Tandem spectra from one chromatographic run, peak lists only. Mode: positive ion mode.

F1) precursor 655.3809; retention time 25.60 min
653.392 22
655.380 999

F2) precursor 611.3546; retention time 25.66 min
608.165 6
609.362 33
611.354 999

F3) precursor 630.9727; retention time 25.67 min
119.077 37
121.063 172
131.070 69
133.084 430
135.085 44
147.081 55
165.090 41
177.113 137
291.230 170
317.247 37
335.256 120
491.286 187
529.370 36
573.397 50
617.425 999
618.428 100

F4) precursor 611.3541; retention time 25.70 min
608.113 6
609.366 15
611.355 999

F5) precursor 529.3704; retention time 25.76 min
91.052 87
103.051 75
104.052 52
105.066 76
117.066 69
119.077 67
121.064 132
133.084 103
261.209 56
271.146 153
291.230 999
292.235 251
315.184 65
335.256 203
336.257 85
359.198 155
383.328 71
384.303 51
403.233 366
404.232 87
485.349 65
529.366 224

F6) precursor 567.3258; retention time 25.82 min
565.335 17
567.327 999

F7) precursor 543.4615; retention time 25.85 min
89.055 47
91.050 72
105.068 59
119.076 65
121.063 356
127.146 39
131.073 71
133.084 958
135.087 38
147.079 96
165.090 208
177.112 315
209.123 49
291.231 367
315.180 76
335.257 186
359.205 68
403.232 652
404.233 48
485.346 55
529.372 999
530.374 122

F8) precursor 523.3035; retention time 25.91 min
521.316 12
523.299 999

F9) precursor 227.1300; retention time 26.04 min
91.063 277
95.054 182
103.049 539
107.098 328
121.060 999

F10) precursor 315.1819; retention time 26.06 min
121.061 999
179.061 225
206.156 83
269.127 308
276.923 42
280.291 250
284.089 233
287.155 258
313.226 316

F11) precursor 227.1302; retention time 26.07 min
91.051 216
93.061 108
94.080 259
103.054 302
121.070 999

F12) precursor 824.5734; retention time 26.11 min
95.083 27
119.044 21
121.052 31
133.079 38
261.210 59
262.242 26
277.145 24
283.148 24
291.244 37
297.181 31
305.250 78
306.253 24
309.119 28
353.216 59
375.239 96
431.418 22
518.288 22
720.508 31
807.556 83
808.541 100
809.549 49
824.567 999

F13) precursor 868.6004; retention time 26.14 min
89.057 278
107.073 266
109.100 247
134.085 234
261.224 278
262.222 259
306.238 588
307.268 272
309.281 228
325.270 285
353.209 424
355.065 272
375.232 696
414.315 285
419.274 379
439.373 247
496.175 240
551.332 285
836.477 259
852.586 544
853.580 999
868.600 519

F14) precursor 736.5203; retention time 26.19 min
119.081 10
121.061 31
133.083 18
135.080 9
147.078 8
261.218 34
305.243 23
306.247 10
309.191 11
349.270 12
353.216 7
375.250 8
579.329 15
719.487 220
720.495 83
721.506 17
734.511 11
736.517 999

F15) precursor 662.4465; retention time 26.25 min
94.062 42
124.072 32
142.085 35
154.091 35
375.252 41
452.369 56
453.375 34
464.370 91
465.371 30
482.381 999
483.383 264
484.384 71
500.382 51
644.418 35
645.436 31
662.453 85

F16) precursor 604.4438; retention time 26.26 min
91.053 113
121.052 123
261.225 147
291.226 400
292.243 147
297.161 116
305.241 213
315.223 120
331.219 305
335.258 150
336.250 153
349.278 152
350.256 112
359.206 167
425.342 130
447.259 402
585.394 210
586.391 120
587.410 999
588.419 385
589.404 161
602.440 161

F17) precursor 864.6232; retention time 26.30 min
121.060 821
123.079 232
133.082 999
261.218 848
305.247 410
309.100 232
309.176 270
349.266 270
397.234 340
421.211 243
449.363 238
501.303 227
585.589 259
684.065 324
690.592 227
741.510 238
782.520 259
836.075 232
848.570 335
851.563 994
852.567 254
859.391 265

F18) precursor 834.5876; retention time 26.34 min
103.035 334
117.090 169
121.060 155
136.002 141
270.235 169
289.191 148
295.126 144
335.230 169
375.247 310
394.743 158
399.983 179
402.251 172
431.237 148
432.234 144
469.237 190
555.293 141
563.558 179
768.398 172
804.527 151
818.593 324
819.576 148
834.589 999

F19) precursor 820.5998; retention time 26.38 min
117.085 51
119.051 71
121.059 113
131.069 58
133.086 174
261.213 319
265.160 67
270.230 49
301.325 64
305.248 139
337.218 56
353.218 82
397.252 81
423.297 71
512.754 51
513.167 53
566.403 51
598.434 49
804.574 257
805.573 99
807.544 813
820.593 999

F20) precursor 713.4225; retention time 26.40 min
95.083 28
96.042 21
130.044 20
290.324 21
291.216 26
322.211 31
331.248 34
346.210 33
351.130 23
357.141 24
373.250 21
375.243 41
466.242 22
484.294 21
485.370 37
502.364 22
529.385 33
676.506 21
697.496 46
710.402 34
711.430 119
713.420 999

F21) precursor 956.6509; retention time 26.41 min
282.270 546
306.236 759
337.206 559
337.293 733
347.107 693
349.271 533
358.160 613
364.098 573
423.308 626
424.302 653
435.249 546
441.316 879
444.335 533
458.336 733
497.328 999
518.303 746
525.374 559
544.381 533
663.287 626
825.414 706
923.497 613
940.540 599

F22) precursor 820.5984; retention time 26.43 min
112.098 43
121.062 107
261.219 117
301.301 47
301.698 41
305.232 75
349.279 45
354.245 48
397.232 62
423.293 81
427.136 43
441.244 43
445.420 59
469.298 63
476.297 56
790.537 44
803.596 86
804.577 229
805.586 45
807.552 333
808.551 45
820.595 999

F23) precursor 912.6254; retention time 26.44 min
119.046 415
298.147 475
307.272 415
324.181 396
341.152 356
358.247 356
413.217 396
419.269 999
420.295 406
443.315 425
447.248 445
449.227 396
473.324 554
503.373 475
518.301 445
519.328 366
563.362 366
635.371 455
737.525 366
795.481 376
830.535 514
898.535 425

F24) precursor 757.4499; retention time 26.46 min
109.101 16
123.113 16
127.041 17
291.238 16
293.049 20
353.275 22
372.290 33
375.251 77
376.270 15
427.314 18
490.327 16
506.111 18
550.120 16
573.392 18
714.461 20
738.441 17
739.450 17
741.431 33
754.505 48
755.448 56
755.610 21
757.447 999

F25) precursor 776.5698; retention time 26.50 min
119.086 30
121.071 38
133.087 34
261.223 48
301.266 53
305.242 76
309.185 29
349.271 44
375.250 117
376.247 56
393.301 37
397.249 29
423.307 41
424.317 24
437.322 23
591.358 22
759.536 280
759.737 22
760.544 166
763.519 428
764.512 34
776.567 999

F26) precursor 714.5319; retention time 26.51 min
99.072 178
115.068 401
291.227 195
305.244 144
331.235 398
349.316 161
367.259 305
375.242 999
376.314 237
424.320 192
432.281 152
453.304 158
469.366 167
529.369 209
540.475 175
592.395 158
682.372 169
697.503 463
698.453 299
711.427 313
712.447 471
712.873 209

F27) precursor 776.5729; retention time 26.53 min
117.087 30
121.061 30
133.084 56
261.226 30
279.155 16
291.231 16
301.278 48
305.251 25
349.262 28
375.251 78
376.260 32
423.304 26
424.300 23
591.357 21
715.508 20
759.548 208
760.548 120
761.549 54
761.749 18
763.513 199
763.716 25
776.570 999

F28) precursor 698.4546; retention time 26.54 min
107.024 41
109.065 25
115.061 23
119.084 21
265.250 23
291.245 21
331.190 36
375.243 82
405.225 23
419.233 57
455.255 24
517.397 23
554.266 22
597.317 45
678.490 57
679.486 109
680.405 28
681.512 20
685.488 27
695.500 132
696.492 137
698.453 999

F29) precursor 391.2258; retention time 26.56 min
103.048 709
104.077 789
105.063 999
107.033 322
111.036 741
249.081 628
263.124 516
269.213 403
273.177 725
293.159 612
293.337 387
299.137 387
317.141 645
327.231 435
331.196 338
333.179 596
347.420 258
350.207 580
351.181 580
357.310 548
376.207 741
377.322 596

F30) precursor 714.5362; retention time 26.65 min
110.060 196
115.076 446
117.085 177
131.081 136
261.077 152
289.196 138
291.206 198
309.224 267
331.245 686
375.248 313
423.310 142
426.326 136
480.814 121
483.334 158
529.379 194
633.453 154
697.504 999
698.516 378
699.514 152
707.609 121
711.410 131
712.452 342

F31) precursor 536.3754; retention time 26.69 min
91.047 203
93.063 56
107.084 65
109.096 68
121.096 60
136.036 73
265.081 60
301.293 143
319.300 547
320.298 161
336.326 999
337.325 307
338.328 83
339.344 71
354.333 138
355.331 124
383.291 105
400.307 61
418.338 155
472.384 113
519.355 109
534.291 61

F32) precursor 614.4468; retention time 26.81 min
103.036 255
104.043 69
133.078 102
295.195 73
301.283 92
315.292 123
323.175 107
329.217 92
331.221 133
389.279 67
415.264 233
429.232 186
441.306 68
579.392 78
596.347 90
597.440 635
598.444 308
600.399 69
611.379 264
612.385 176
612.520 98
614.453 999

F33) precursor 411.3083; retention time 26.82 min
91.050 309
103.049 172
105.070 182
107.070 133
121.063 869
123.160 176
131.087 150
133.100 192
135.071 133
165.976 133
271.154 999
273.172 146
289.208 137
291.237 280
293.272 153
305.252 133
335.260 130
352.387 140
362.285 133
369.144 133
397.294 478
409.310 169

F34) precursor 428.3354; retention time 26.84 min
91.049 52
103.049 46
105.072 39
121.064 159
133.088 49
271.154 999
272.153 139
285.167 101
291.222 54
305.250 67
411.308 110
412.308 34

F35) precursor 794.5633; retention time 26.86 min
109.097 289
110.052 295
155.099 267
283.183 262
291.224 453
293.213 278
336.330 327
341.203 262
374.116 300
376.309 535
387.248 486
389.280 289
548.078 284
636.076 300
644.438 360
661.390 322
701.491 459
716.593 267
726.441 262
777.538 666
778.540 999
779.515 415

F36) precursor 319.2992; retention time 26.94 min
73.025 753
91.046 698
95.080 958
97.093 452
107.073 602
109.116 999
134.013 657
135.112 548
135.879 506
139.127 369
142.064 575
259.263 493
275.266 780
279.102 356
285.130 561
289.218 534
301.278 575
302.282 493
302.959 328
303.101 534
316.208 438
317.119 971

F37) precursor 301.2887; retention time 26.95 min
97.066 500
106.064 402
116.952 195
119.088 109
132.074 423
282.183 532
283.141 369
301.286 999

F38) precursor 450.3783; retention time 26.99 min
91.051 388
96.039 293
105.061 317
107.083 706
112.010 293
133.080 412
145.127 951
151.071 626
261.082 333
279.227 983
282.226 285
283.165 309
295.251 373
298.237 325
362.266 285
371.282 293
395.297 325
413.307 301
417.340 373
433.374 999
434.358 325
448.315 864

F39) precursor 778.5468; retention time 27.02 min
365.193 72
376.318 727
377.319 239
425.213 999
426.216 277
427.218 42
763.512 39

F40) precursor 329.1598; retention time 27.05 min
95.005 154
95.079 551
96.121 295
107.088 589
110.112 179
111.008 589
121.029 435
121.097 500
129.015 461
140.002 743
159.106 205
159.198 115
192.769 333
264.756 141
303.208 448
327.216 999

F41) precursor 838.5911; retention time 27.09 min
120.048 45
121.065 53
291.241 57
292.231 74
376.330 82
380.280 45
389.256 49
423.282 44
425.213 132
426.219 61
437.292 53
459.302 42
512.879 45
536.866 44
599.385 43
600.836 52
746.515 80
748.492 48
821.545 49
822.551 150
823.544 76
838.585 999

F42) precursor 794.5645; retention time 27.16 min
103.053 11
107.077 12
121.060 22
135.084 16
147.087 12
291.233 57
292.238 22
299.178 16
343.200 11
353.208 14
377.269 17
390.271 10
425.319 15
573.394 16
575.350 12
701.479 48
702.483 36
703.482 16
777.530 108
778.531 76
779.524 26
794.554 999

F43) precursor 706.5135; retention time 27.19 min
107.048 25
117.073 18
121.063 30
133.082 24
291.230 73
321.239 34
335.264 21
336.332 24
443.268 20
487.282 19
537.477 19
555.387 69
556.397 18
613.425 105
614.430 21
631.446 42
671.486 18
689.478 206
690.487 87
703.537 20
704.506 26
706.504 999

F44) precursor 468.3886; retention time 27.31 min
111.113 34
133.085 212
283.175 474
284.180 34
291.231 111
301.272 110
363.306 52
407.332 68
451.361 999
452.366 187
453.363 60
455.335 34

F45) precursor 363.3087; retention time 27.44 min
89.054 980
97.100 811
103.049 905
109.097 377
111.111 905
117.089 999
119.052 358
120.039 980
133.088 980
257.168 867
267.155 698
290.096 905
302.076 773
304.116 547
310.165 528
318.178 320
319.201 792
320.962 829
323.275 905
324.201 716
348.198 811
361.267 961

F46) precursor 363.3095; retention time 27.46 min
89.046 58
91.043 211
103.049 561
119.083 299
133.081 999
258.145 139
261.180 299
276.187 80
289.327 139
293.181 255
295.221 350
296.301 80
301.124 350
317.036 314
318.115 233
327.219 175
329.107 66
329.238 605
343.267 233
347.245 168
359.814 87
361.226 299

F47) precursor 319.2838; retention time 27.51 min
89.080 228
107.074 402
113.084 337
127.036 163
127.149 402
290.188 500
301.228 467
302.202 423
317.120 999
317.199 543
317.702 65

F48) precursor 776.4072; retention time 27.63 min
101.056 907
297.171 454
352.211 425
360.160 397
373.184 999
374.293 850
375.207 404
387.203 645
389.256 510
390.265 730
425.294 432
427.342 432
459.194 411
473.226 376
529.357 468
573.283 517
591.349 553
594.802 369
633.187 362
760.413 418
761.536 914
762.533 418

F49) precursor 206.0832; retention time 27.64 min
91.055 586
105.029 999
109.027 370
122.101 267
149.085 258

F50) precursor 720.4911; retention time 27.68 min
107.083 22
121.062 24
130.041 18
133.093 20
147.084 16
291.229 28
308.260 15
335.264 14
352.315 19
384.274 25
389.262 32
579.533 80
580.521 15
621.429 14
701.486 29
702.421 15
703.441 35
704.453 24
705.474 26
717.555 20
718.484 135
720.488 999

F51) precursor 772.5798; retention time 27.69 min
97.075 44
100.077 47
101.054 53
115.076 90
297.242 70
298.172 41
331.239 49
332.258 51
335.152 44
346.725 46
349.969 42
375.307 72
389.254 75
390.287 60
391.262 58
408.336 46
423.295 50
657.448 42
755.552 104
756.540 61
759.439 41
772.575 999

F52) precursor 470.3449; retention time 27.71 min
91.050 176
101.057 161
103.051 139
105.068 170
107.053 198
119.066 73
121.064 558
133.084 139
135.079 92
165.091 64
271.156 69
291.231 999
292.237 131
293.172 98
305.243 122
311.184 488
312.184 73
315.180 587
316.179 60
329.192 760
330.198 76
455.337 408

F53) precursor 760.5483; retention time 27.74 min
103.039 85
121.062 52
133.079 55
352.317 411
353.212 53
353.319 137
357.141 76
361.163 55
374.311 198
375.303 69
390.274 55
391.274 71
409.283 123
423.303 165
425.306 70
530.358 54
561.324 206
562.323 54
743.525 56
745.510 77
758.569 271
760.544 999

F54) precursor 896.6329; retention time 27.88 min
133.061 62
304.274 71
323.103 59
335.278 62
339.233 72
344.020 82
353.312 64
373.213 69
375.319 67
423.301 999
424.308 491
426.320 91
427.376 64
436.142 67
470.350 61
485.234 61
506.335 67
540.341 72
547.383 66
549.402 67
555.328 74
563.586 69

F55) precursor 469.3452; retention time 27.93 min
91.048 59
92.056 58
99.030 69
101.058 66
103.053 249
105.068 111
107.056 75
121.069 409
135.079 77
149.085 68
165.090 82
277.211 71
291.227 602
305.251 125
311.181 173
315.180 999
329.190 243
331.261 99
335.258 109
437.321 129
455.338 383
467.424 144

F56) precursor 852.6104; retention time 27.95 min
113.096 242
121.061 385
273.220 305
277.207 327
289.229 314
291.220 296
317.236 260
333.230 336
353.313 224
353.397 215
374.303 690
375.308 350
396.261 224
422.162 242
502.265 237
503.306 291
542.165 300
676.632 237
702.484 659
836.564 515
837.555 237
852.606 999

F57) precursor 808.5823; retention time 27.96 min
107.079 279
118.054 287
121.064 320
149.123 237
277.216 325
291.220 529
292.232 212
323.167 204
333.259 204
352.323 620
374.317 383
457.349 220
459.308 391
497.321 583
511.351 220
537.473 216
542.155 208
639.582 204
657.455 483
658.450 579
676.456 346
792.556 999

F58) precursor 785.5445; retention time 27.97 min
107.079 248
124.991 166
274.193 164
285.271 215
327.757 215
329.299 209
349.774 327
352.309 224
371.777 166
374.302 502
389.258 409
418.394 179
425.314 176
435.296 200
457.037 157
471.904 157
515.833 179
526.787 154
529.330 194
754.445 154
777.524 200
785.540 999

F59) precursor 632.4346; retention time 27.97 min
107.050 23
121.064 40
291.228 72
335.261 29
355.205 16
359.199 18
401.277 16
403.231 15
441.318 16
461.261 17
485.341 15
519.310 15
529.365 46
530.361 23
575.407 16
613.421 20
615.396 30
616.432 20
617.421 41
629.490 18
630.435 36
632.431 999

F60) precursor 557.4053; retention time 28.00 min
93.068 173
105.074 217
107.078 160
121.063 314
272.164 492
273.143 206
277.205 210
291.228 999
292.226 267
293.240 219
305.237 457
331.255 321
335.286 158
403.225 299
520.287 169
528.431 215
529.440 182
539.425 258
541.371 171
543.378 360
555.446 323
557.412 193

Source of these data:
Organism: Bacteria (unidentified marine isolate)
Acquired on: micrOTOF-Q II
Sample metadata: extract: ethyl acetate; medium: A1 liquid medium; material: bacterial culture extract; insecticidal activity class: C; method: C18 reverse phase, ESI positive, micrOTOF-Q II
Dataset: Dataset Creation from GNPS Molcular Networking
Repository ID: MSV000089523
